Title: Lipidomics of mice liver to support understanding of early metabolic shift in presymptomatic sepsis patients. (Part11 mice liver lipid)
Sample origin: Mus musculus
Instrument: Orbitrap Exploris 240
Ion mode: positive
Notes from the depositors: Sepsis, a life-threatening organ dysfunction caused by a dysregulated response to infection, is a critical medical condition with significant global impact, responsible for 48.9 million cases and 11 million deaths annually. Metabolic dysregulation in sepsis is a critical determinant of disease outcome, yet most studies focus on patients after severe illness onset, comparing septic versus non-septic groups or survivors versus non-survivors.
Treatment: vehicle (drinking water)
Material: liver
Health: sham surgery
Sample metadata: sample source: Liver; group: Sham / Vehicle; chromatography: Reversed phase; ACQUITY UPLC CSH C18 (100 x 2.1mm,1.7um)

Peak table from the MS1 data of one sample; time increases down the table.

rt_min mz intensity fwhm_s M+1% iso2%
11.66 688.584 3.3e5 13 42 -
11.67 661.559 3.7e5 12 29 -
11.69 666.515 2.3e5 13 29 -
11.70 663.454 1.0e6 14 49 10
11.73 794.569 5.6e5 12 53 17
11.73 802.623 4.9e5 15 - -
11.74 770.569 1.5e6 13 - -
11.76 1044.203 4.0e5 17 81 89
11.77 771.573 6.9e5 13 31 7
11.79 726.603 2.5e5 14 54 -
11.79 792.551 1.8e5 13 - -
11.82 705.486 9.7e5 14 47 18
11.82 712.588 6.3e5 15 44 -
11.83 689.512 1.3e6 15 43 14
11.89 752.559 1.2e6 13 - -
11.91 838.632 9.8e5 14 55 17
11.92 753.563 5.5e5 13 27 -
12.02 862.632 1.2e6 14 53 20
12.02 785.653 1.0e6 14 50 13
12.03 759.638 1.3e6 14 49 13
12.03 772.621 8.6e5 15 48 13
12.05 778.577 1.9e5 15 54 -
12.05 630.546 1.7e5 11 36 -
12.06 782.569 1.4e6 13 49 19
12.06 984.237 7.3e5 12 92 -
12.06 987.236 3.9e5 13 53 22
12.07 1012.268 3.7e5 10 89 78
12.09 301.216 2.1e5 11 31 -
12.10 986.236 6.2e5 13 - -
12.10 539.446 1.5e5 11 - -
12.14 908.238 2.5e5 12 85 82
12.17 350.892 2.8e5 150 - -
12.19 1044.203 3.4e5 14 - -
12.20 1045.204 3.7e5 13 88 -
12.23 740.266 2.0e5 11 67 65
12.27 610.221 1.6e5 12 61 37
12.43 589.480 1.9e5 12 40 -
12.46 668.262 1.8e5 11 69 41
12.47 728.560 3.6e5 12 47 13
12.49 662.572 1.3e6 10 41 12
12.49 677.591 2.6e5 11 33 -
12.49 595.470 1.7e5 10 42 -
12.50 811.669 1.4e6 14 53 18
12.50 920.329 6.3e5 9 85 90
12.50 948.361 4.5e5 11 92 76
12.52 656.473 8.6e5 11 - -
12.52 810.599 6.4e5 18 44 -
12.52 690.603 1.7e5 11 - -
12.53 676.588 5.2e5 11 - -
12.54 951.360 2.3e5 10 - -
12.55 758.569 3.6e5 14 59 -
12.55 657.473 2.6e5 11 - -
12.55 934.335 1.4e5 11 - -
12.56 826.632 2.2e5 14 - -
12.57 220.935 1.6e5 152 - -
12.58 418.880 1.5e5 131 - -
12.59 785.653 6.1e5 14 46 15
12.60 908.238 8.9e5 12 92 80
12.60 965.302 1.7e5 11 - -
12.60 707.501 1.6e5 12 - -
12.62 966.301 1.8e5 11 68 -
12.64 964.301 2.4e5 10 - -
12.65 691.529 2.1e5 12 48 -
12.66 686.572 3.2e5 13 51 -
12.71 688.587 3.6e5 18 - -
12.72 1040.299 5.8e5 13 95 89
12.72 1012.268 4.2e5 13 - -
12.75 665.511 8.9e5 17 44 11
12.76 718.295 4.9e5 11 30 15
12.76 1026.283 1.5e5 12 94 -
12.77 681.485 7.3e5 18 39 16
12.78 796.585 5.4e5 15 56 -
12.79 660.556 1.3e6 16 44 -
12.81 689.591 2.0e5 15 - -
12.87 820.584 2.8e5 14 55 -
12.87 588.533 1.8e5 13 45 -
12.90 566.551 3.4e5 13 41 -
12.92 838.632 1.6e6 19 57 -
12.92 548.540 2.1e5 13 - -
12.99 865.651 1.4e5 17 30 -
13.01 1013.269 5.7e5 8 - -
13.01 630.546 1.5e5 11 44 -
13.03 1015.267 3.1e5 8 63 -
13.03 707.500 2.2e5 12 - -
13.03 1026.282 1.6e5 8 - -
13.03 1005.166 1.6e5 7 92 93
13.04 686.572 5.0e5 9 51 -
13.04 1041.300 4.7e5 9 - -
13.04 1027.284 2.3e5 7 82 53
13.06 984.237 1.5e6 10 - -
13.06 989.241 2.0e5 8 - -
13.06 1103.268 1.7e5 5 - -
13.06 731.578 1.5e5 7 - -
13.07 986.236 1.4e6 9 62 -
13.07 691.529 3.3e5 7 54 -
13.07 1047.202 3.0e5 10 - -
13.07 714.602 1.5e5 7 - -
13.08 908.237 2.8e5 5 - -
13.08 774.899 2.0e5 6 - -
13.09 730.575 3.0e5 9 - -
13.09 708.367 2.4e5 5 - -
13.09 840.123 1.8e5 4 - -
13.09 898.164 1.7e5 5 - -
13.09 769.065 1.5e5 5 - -
13.10 593.514 9.3e5 5 40 -
13.10 337.274 8.6e5 5 26 -
13.10 616.469 2.8e5 7 - -
13.10 1192.316 2.4e5 4 - -
13.10 712.587 2.1e5 4 - -
13.10 892.542 2.0e5 7 - -
13.10 1191.318 1.8e5 5 - -
13.10 600.468 1.8e5 5 - -
13.10 738.208 1.7e5 5 - -
13.11 575.503 1.7e6 6 50 10
13.11 666.603 1.5e6 5 38 14
13.11 313.274 1.3e6 5 20 -
13.11 677.466 8.3e5 6 54 -
13.11 624.556 3.6e5 5 - -
13.11 813.439 3.3e5 5 - -
13.11 718.039 2.8e5 2 - -
13.11 792.579 2.3e5 5 - -
13.11 780.572 2.2e5 4 - -
13.11 834.257 2.1e5 3 - -
13.11 658.510 2.1e5 5 - -
13.11 761.430 1.9e5 4 - -
13.11 682.579 1.7e5 5 - -
13.11 654.547 1.7e5 3 - -
13.12 683.483 5.1e5 5 50 -
13.12 745.455 4.6e5 6 - -
13.12 781.576 4.5e5 3 - -
13.12 304.300 2.8e5 12 - -
13.12 452.395 2.7e5 8 - -
13.12 791.583 2.3e5 5 - -
13.12 835.615 1.9e5 5 - -
13.13 667.176 1.4e6 5 - -
13.13 482.405 3.4e5 10 - -
13.13 758.567 2.5e5 7 - -
13.13 763.064 2.2e5 3 - -
13.13 798.263 2.1e5 5 - -
13.13 614.484 2.0e5 11 - -
13.13 1190.318 2.0e5 5 - -
13.13 753.558 1.7e5 7 - -
13.14 757.226 1.1e6 5 76 65
13.14 668.177 1.1e6 5 62 31
13.14 875.651 2.8e5 4 - -
13.14 684.203 2.6e5 5 - -
13.14 662.494 2.4e5 5 - -
13.15 799.590 4.8e5 2 - -
13.15 540.447 4.6e5 3 - -
13.15 802.283 3.3e5 4 - -
13.16 739.547 8.2e5 13 - -
13.16 834.614 7.9e5 3 - -
13.16 728.961 6.4e5 2 - -
13.16 776.193 6.3e5 5 - -
13.16 355.070 5.1e5 3 - -
13.16 512.416 4.9e5 12 - -
13.16 754.553 4.7e5 4 - -
13.17 769.560 1.1e6 6 76 -
13.17 767.563 1.0e6 6 - -
13.17 1093.237 9.9e5 5 85 105
13.17 788.955 9.1e5 10 - -
13.17 723.531 9.0e5 68 - -
13.17 785.454 8.9e5 8 - -
13.17 760.225 8.4e5 6 - -
13.17 727.541 8.0e5 3 - -
13.17 790.956 6.4e5 4 - -
13.17 526.432 6.3e5 11 - -
13.17 227.451 5.8e5 5 - -
13.17 719.531 5.5e5 4 - -
13.17 704.518 4.7e5 8 - -
13.17 739.887 3.9e5 6 - -
13.19 782.075 1.2e6 6 - -
13.19 1039.268 1.2e6 4 - -
13.19 794.583 1.1e6 7 - -
13.19 1099.317 1.1e6 5 - -
13.19 779.575 1.0e6 11 85 -
13.19 846.635 1.0e6 7 - -
13.19 836.617 9.6e5 10 - -
13.19 767.315 9.3e5 7 - -
13.19 840.648 9.1e5 8 71 -
13.19 785.201 8.7e5 6 - -
13.19 765.565 8.7e5 5 - -
13.19 816.098 8.7e5 10 - -
13.19 776.573 7.2e5 10 - -
13.19 299.062 7.1e5 5 - -
13.19 1102.263 6.7e5 4 - -
13.19 849.624 6.6e5 8 - -
13.19 809.093 6.5e5 11 - -
13.19 794.082 5.9e5 16 - -
13.19 570.457 5.2e5 12 - -
13.19 268.978 5.1e5 3 - -
13.19 778.619 4.5e5 3 - -
13.20 1113.334 1.4e6 5 - -
13.20 803.463 1.3e6 5 - -
13.20 772.570 1.1e6 7 - -
13.20 1013.266 1.1e6 3 78 -
13.20 792.332 1.1e6 3 - -
13.20 733.872 1.0e6 3 - -
13.20 774.568 1.0e6 12 75 -
13.20 766.565 9.5e5 14 - -
13.20 738.044 9.3e5 5 - -
13.20 796.335 8.8e5 9 - -
13.20 755.222 8.6e5 6 - -
13.20 796.085 8.3e5 12 - -
13.20 779.950 8.2e5 3 - -
13.20 1135.255 7.9e5 4 72 -
13.20 778.072 6.9e5 10 - -
13.20 835.616 6.6e5 12 - -
13.20 468.390 6.2e5 6 - -
13.20 438.379 6.0e5 14 - -
13.20 759.987 5.0e5 5 - -
13.20 1134.253 4.9e5 5 - -
13.20 926.680 4.4e5 6 - -
13.20 695.799 3.1e5 6 - -
13.21 662.572 1.7e6 4 - -
13.21 792.582 1.5e6 3 - -
13.21 285.221 1.5e6 5 - -
13.21 716.525 1.3e6 5 - -
13.21 768.556 1.2e6 5 - -
13.21 968.211 1.2e6 3 - -
13.21 789.079 1.2e6 8 - -
13.21 837.617 1.1e6 5 - -
13.21 740.881 1.1e6 7 - -
13.21 967.209 1.0e6 5 - -
13.21 1012.267 1.0e6 4 - -
13.21 339.290 1.0e6 5 - -
13.21 523.451 9.6e5 3 - -
13.21 779.697 9.3e5 5 - -
13.21 781.451 9.2e5 3 - -
13.21 745.548 8.8e5 7 - -
13.21 756.307 8.3e5 6 - -
13.21 732.541 8.1e5 9 - -
13.21 762.560 7.7e5 6 - -
13.21 774.194 7.2e5 6 - -
13.21 769.898 6.9e5 7 - -
13.21 286.225 6.6e5 4 - -
13.21 794.334 6.4e5 10 - -
13.21 763.563 6.3e5 12 - -
13.21 771.469 6.1e5 4 - -
13.21 823.478 6.1e5 8 - -
13.21 723.865 5.5e5 5 - -
13.21 640.566 4.9e5 5 - -
13.21 701.525 4.4e5 10 108 -
13.21 800.088 3.8e5 8 - -
13.21 368.425 3.7e5 23 - -
13.22 803.588 1.6e6 6 - -
13.22 614.550 1.4e6 5 37 -
13.22 703.482 1.3e6 5 - -
13.22 752.556 1.1e6 5 - -
13.22 810.598 9.3e5 13 104 -
13.22 586.520 8.7e5 3 - -
13.22 624.236 8.1e5 11 - -
13.22 812.598 8.1e5 9 - -
13.22 618.582 7.0e5 4 - -
13.22 863.633 6.9e5 12 - -
13.22 1058.258 6.7e5 6 95 60
13.22 1204.776 6.5e5 4 - -
13.22 371.241 6.3e5 25 - -
13.22 837.864 5.6e5 10 - -
13.22 741.549 4.9e5 10 - -
13.22 756.180 4.7e5 5 - -
13.22 642.486 4.0e5 6 - -
13.23 796.211 1.1e6 8 - -
13.23 827.108 8.2e5 9 54 -
13.23 812.473 7.8e5 4 - -
13.23 832.610 7.7e5 12 - -
13.23 825.605 6.7e5 12 - -
13.23 625.237 6.3e5 5 52 -
13.23 876.306 6.1e5 6 - -
13.23 814.224 4.4e5 10 - -
13.23 755.556 4.2e5 3 - -
13.23 922.679 4.1e5 4 - -
13.23 904.473 4.0e5 12 - -
13.24 826.981 8.3e5 9 - -
13.24 730.540 6.8e5 14 - -
13.24 782.574 6.7e5 9 - -
13.24 759.895 5.8e5 12 - -
13.24 847.120 5.5e5 10 - -
13.24 748.664 5.0e5 5 - -
13.24 482.405 4.9e5 13 - -
13.24 786.954 4.8e5 8 - -
13.24 763.067 4.3e5 5 - -
13.24 834.488 4.1e5 8 - -
13.24 1126.331 3.4e5 4 - -
13.25 799.593 8.7e5 10 - -
13.25 821.605 6.5e5 8 - -
13.25 840.117 6.1e5 10 - -
13.25 821.479 5.7e5 7 - -
13.25 1125.832 5.7e5 9 - -
13.25 814.348 5.3e5 7 - -
13.25 915.678 5.3e5 10 - -
13.25 824.982 4.4e5 9 - -
13.25 766.818 3.4e5 6 - -
13.25 921.676 2.8e5 3 - -
13.26 790.582 1.1e6 12 - -
13.26 748.552 8.5e5 12 - -
13.26 743.546 7.2e5 12 - -
13.26 808.718 6.6e5 9 - -
13.26 816.223 6.4e5 4 - -
13.26 797.713 6.0e5 7 - -
13.26 783.452 6.0e5 6 - -
13.26 858.129 5.8e5 3 - -
13.26 834.237 5.6e5 9 - -
13.26 825.231 4.8e5 9 - -
13.26 768.009 4.6e5 7 - -
13.26 783.328 4.6e5 9 - -
13.26 827.232 4.5e5 7 - -
13.26 776.195 4.4e5 5 - -
13.26 812.848 4.3e5 4 - -
13.26 753.446 4.1e5 4 - -
13.26 777.948 4.0e5 3 - -
13.26 755.110 3.8e5 3 - -
13.26 764.896 3.7e5 5 - -
13.26 820.102 3.6e5 3 - -
13.26 452.395 2.6e5 5 - -
13.27 823.606 9.9e5 6 - -
13.27 808.594 9.4e5 13 - -
13.27 834.616 7.6e5 9 - -
13.27 822.603 7.1e5 7 - -
13.27 798.087 7.0e5 10 - -
13.27 740.215 6.7e5 9 68 -
13.27 825.106 6.3e5 10 - -
13.27 772.679 6.0e5 9 - -
13.27 927.688 5.9e5 9 - -
13.27 758.115 5.7e5 6 - -
13.27 803.092 5.6e5 8 - -
13.27 1140.342 5.5e5 6 - -
13.27 779.242 5.4e5 10 - -
13.27 817.850 5.3e5 7 - -
13.27 797.838 5.3e5 7 - -
13.27 828.734 5.3e5 6 - -
13.27 794.461 5.1e5 6 - -
13.27 748.439 4.9e5 7 - -
13.27 876.143 4.8e5 6 - -
13.27 803.340 4.7e5 6 - -
13.27 797.029 4.5e5 8 - -
13.27 823.355 4.4e5 7 - -
13.27 915.880 4.2e5 4 - -
13.27 828.860 4.2e5 8 - -
13.27 773.014 4.1e5 6 - -
13.27 771.567 3.8e5 5 - -
13.27 761.225 3.8e5 5 182 -
13.27 819.977 3.7e5 7 - -
13.28 785.079 7.8e5 6 105 -
13.28 818.563 6.4e5 3 - -
13.28 779.456 5.9e5 3 - -
13.28 735.542 5.6e5 4 - -
13.28 843.370 5.3e5 5 - -
13.28 765.314 5.3e5 3 - -
13.28 861.631 5.3e5 9 - -
13.28 1154.853 5.3e5 7 - -
13.28 868.886 4.9e5 5 - -
13.28 758.567 4.9e5 12 - -
13.28 751.663 4.9e5 3 - -
13.28 1103.265 4.8e5 3 - -
13.28 768.122 4.7e5 6 - -
13.28 775.907 4.7e5 10 160 -
13.28 917.672 4.6e5 6 - -
13.28 1140.594 4.3e5 4 - -
13.28 806.849 4.0e5 10 - -
13.28 738.767 3.8e5 5 - -
13.28 984.721 3.5e5 10 - -
13.28 863.256 3.0e5 7 - -
13.29 844.648 9.1e5 5 47 -
13.29 803.471 8.7e5 4 - -
13.29 805.096 7.3e5 9 - -
13.29 762.896 6.9e5 5 - -
13.29 900.709 6.2e5 6 71 -
13.29 849.599 6.1e5 5 - -
13.29 770.902 5.7e5 8 78 -
13.29 830.487 5.6e5 6 - -
13.29 785.689 5.6e5 7 - -
13.29 763.007 5.5e5 7 - -
13.29 804.970 5.4e5 6 - -
13.29 782.242 5.3e5 9 - -
13.29 812.347 5.2e5 7 - -
13.29 762.784 4.8e5 5 119 -
13.29 890.652 4.5e5 10 - -
13.29 843.245 4.4e5 6 68 -
13.29 810.472 4.4e5 5 - -
13.29 992.737 4.2e5 12 - -
13.29 830.861 4.2e5 5 - -
13.29 769.346 4.1e5 7 103 -
13.29 799.466 4.1e5 5 - -
13.29 746.662 4.1e5 5 - -
13.29 800.588 3.7e5 7 - -
13.29 787.025 3.7e5 5 - -
13.29 1155.106 3.6e5 7 - -
13.29 837.741 3.5e5 7 - -
13.29 665.512 3.5e5 3 - -
13.29 816.481 3.3e5 3 - -
13.29 496.421 3.2e5 11 - -
13.30 766.235 1.0e6 5 - -
13.30 777.574 8.3e5 7 - -
13.30 812.223 6.8e5 9 - -
13.30 826.860 6.5e5 5 - -
13.30 823.227 6.5e5 7 - -
13.30 811.601 6.4e5 14 - -
13.30 798.476 6.4e5 7 - -
13.30 801.465 6.3e5 12 - -
